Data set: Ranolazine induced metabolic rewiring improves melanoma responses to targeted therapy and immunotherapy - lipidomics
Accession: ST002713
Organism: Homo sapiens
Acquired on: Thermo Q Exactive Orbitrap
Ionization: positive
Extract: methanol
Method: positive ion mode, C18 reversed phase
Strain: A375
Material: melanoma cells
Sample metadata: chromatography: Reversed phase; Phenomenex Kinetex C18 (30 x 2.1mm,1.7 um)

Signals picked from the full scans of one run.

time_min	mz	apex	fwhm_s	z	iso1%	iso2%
3.73	1014.9387	1.5e5	5	-	-	-
3.73	141.0912	1.5e5	116	-	-	-
3.73	448.2548	1.2e5	92	-	-	-
3.73	269.1388	1.0e5	66	-	-	-
3.73	374.2178	9.6e4	65	-	-	-
3.73	323.1858	9.3e4	65	-	-	-
3.73	219.1384	8.6e4	65	-	-	-
3.73	169.1226	8.0e4	64	-	-	-
3.75	157.0862	1.7e5	107	-	-	-
3.75	197.1175	1.5e5	112	-	-	-
3.75	325.2013	1.2e5	100	-	-	-
3.75	213.1124	1.1e5	98	-	-	-
3.75	297.1702	1.0e5	68	-	-	-
3.75	309.2065	6.9e4	65	-	-	-
3.75	287.1494	6.7e4	65	-	-	-
3.75	369.2280	6.4e4	63	-	-	-
3.78	311.1858	1.1e5	70	-	-	-
3.78	274.1653	9.4e4	69	-	-	-
3.78	367.2122	6.0e4	61	-	-	-
3.78	462.2706	5.7e4	61	-	-	-
3.80	334.1864	2.4e5	105	-	-	-
3.80	332.2072	6.2e4	64	-	-	-
3.80	262.1654	5.3e4	63	-	-	-
3.80	221.1540	5.3e4	67	-	-	-
3.80	416.2275	4.1e4	59	-	-	-
3.80	330.1916	4.0e4	63	-	-	-
3.82	242.1391	6.6e4	64	-	-	-
3.82	464.2503	5.1e4	63	-	-	-
3.82	350.2179	4.7e4	60	-	-	-
3.82	311.2223	4.6e4	63	-	-	-
3.82	233.1541	4.4e4	60	-	-	-
3.82	268.1548	4.4e4	61	-	-	-
3.82	398.2393	3.9e4	56	-	-	-
3.84	288.2538	8.4e4	64	-	-	-
3.84	205.1228	6.6e4	64	-	-	-
3.84	351.2172	6.2e4	63	-	-	-
3.84	329.1965	6.0e4	61	-	-	-
3.84	131.0706	6.0e4	63	-	-	-
3.84	245.1389	5.6e4	64	-	-	-
3.84	331.1759	5.4e4	61	-	-	-
3.84	154.0865	5.3e4	63	-	-	-
3.84	415.2330	4.6e4	60	-	-	-
3.84	231.1232	4.4e4	61	-	-	-
3.84	411.2383	3.8e4	48	-	-	-
3.84	313.2014	3.7e4	57	-	-	-
3.86	486.3433	4.5e4	57	-	-	-
3.89	191.1069	2.1e5	100	-	-	-
3.89	181.1225	1.9e5	113	-	-	-
3.89	256.2638	1.8e5	102	-	-	-
3.89	336.2020	1.8e5	106	-	-	-
3.89	155.1068	1.7e5	116	-	-	-
3.89	377.2161	1.7e5	68	-	-	-
3.89	278.1603	8.4e4	66	-	-	-
3.89	186.1128	7.1e4	65	-	-	-
3.89	288.1811	6.3e4	63	-	-	-
3.89	273.1337	6.1e4	64	-	-	-
3.89	355.1758	5.4e4	65	-	-	-
3.89	243.1596	4.9e4	63	-	-	-
3.89	189.1277	4.6e4	59	-	-	-
3.89	322.1865	4.2e4	59	-	-	-
3.89	276.1810	3.9e4	59	-	-	-
3.89	143.0706	3.9e4	60	-	-	-
3.89	249.1855	3.8e4	10	-	-	-
3.89	522.2920	3.7e4	56	-	-	-
3.89	191.1798	3.7e4	16	-	-	-
3.89	534.3288	3.7e4	34	-	-	-
3.89	414.2856	3.6e4	8	-	-	-
3.89	181.1338	3.5e4	10	-	-	-
3.89	387.1811	3.5e4	9	-	-	-
3.89	442.3164	3.4e4	16	-	-	-
3.89	303.1810	3.3e4	7	-	-	-
3.89	246.1705	3.3e4	9	-	-	-
3.91	316.1761	6.0e4	63	-	-	-
3.91	353.1965	5.9e4	64	-	-	-
3.91	366.2131	4.7e4	57	-	-	-
3.91	478.2660	4.6e4	59	-	-	-
3.91	353.2693	3.8e4	9	-	-	-
3.91	297.2068	3.4e4	13	-	-	-
3.97	448.2705	3.5e4	22	-	-	-
3.99	151.0757	7.0e4	65	-	-	-
3.99	289.1651	5.3e4	63	-	-	-
3.99	337.2013	4.6e4	64	-	-	-
3.99	504.3177	4.4e4	56	-	-	-
3.99	444.3326	3.9e4	52	-	-	-
3.99	318.1554	3.6e4	29	-	-	-
3.99	337.1650	3.4e4	13	-	-	-
4.02	239.2252	1.2e5	59	-	-	-
4.02	185.0812	8.7e4	66	-	-	-
4.02	127.1234	4.4e4	61	-	-	-
4.02	317.1602	3.8e4	55	-	-	-
4.02	203.1435	3.7e4	60	-	-	-
4.02	241.2225	3.4e4	14	-	-	-
4.02	157.1226	3.4e4	16	-	-	-
4.02	171.1383	3.0e4	17	-	-	-
4.04	227.2067	8.7e4	57	-	-	-
4.04	474.2702	4.5e4	57	-	-	-
4.04	560.3810	4.2e4	55	-	-	-
4.04	348.1658	3.8e4	50	-	-	-
4.04	506.3338	3.8e4	30	-	-	-
4.04	402.2123	3.7e4	26	-	-	-
